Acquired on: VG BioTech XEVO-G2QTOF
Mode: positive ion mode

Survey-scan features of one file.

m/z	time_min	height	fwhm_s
201.957	1.50	1.6e2	10
251.137	1.74	1.3e2	4
163.039	2.38	5.2e3	7
135.042	2.38	9.3e2	6
139.039	2.76	1.1e2	8
691.163	2.81	1.1e2	7
692.188	2.83	9.7e1	11
129.050	2.84	2.2e1	7
448.118	2.86	1.6e2	10
691.201	2.88	1.0e2	7
447.113	2.89	7.1e2	10
448.109	2.89	2.3e2	7
111.041	2.91	4.9e1	14
710.206	2.99	8.4e1	3
448.116	3.02	5.3e1	2
571.039	3.09	7.0e1	2
163.039	3.39	1.4e3	2
648.211	3.87	1.2e3	5
630.196	3.87	4.6e2	5
117.030	4.02	5.8e1	7
649.213	4.65	3.5e2	2
511.197	4.65	2.7e2	3
633.218	4.65	1.7e2	3
650.201	4.66	2.3e2	7
122.024	4.82	2.4e2	2
527.196	5.02	2.0e2	5
491.160	5.02	5.8e1	5
607.153	5.03	6.3e2	3
492.184	5.03	7.2e1	4
510.178	5.05	1.0e2	2
177.054	5.16	5.5e2	3
145.029	5.17	2.0e2	3
121.067	5.18	9.2e1	7
493.183	5.25	4.8e2	4
465.189	5.25	1.3e2	4
511.196	5.28	3.1e2	3
527.184	5.38	3.2e2	3
545.206	5.45	4.0e2	7
509.185	5.45	1.4e2	8
546.198	5.46	6.7e1	8
481.180	5.53	6.1e1	5
509.171	5.56	2.4e2	3
636.321	5.70	6.5e2	4
1140.394	5.78	9.0e1	8
1137.365	5.80	1.7e3	5
511.196	5.80	6.7e2	8
483.201	5.81	1.9e3	8
529.208	5.81	1.7e3	5
1021.367	5.82	3.5e2	8
1039.373	5.82	2.1e2	7
493.176	5.82	8.9e1	4
1138.371	5.84	1.0e3	8
1039.413	5.84	2.0e2	7
1021.392	5.85	3.5e2	7
1141.354	5.85	3.8e1	5
108.905	11.23	7.5e1	6
149.931	11.33	2.0e2	5
147.931	11.33	1.7e2	6
97.971	13.16	7.7e1	10
141.958	13.22	1.3e2	6
97.970	13.37	7.3e1	7
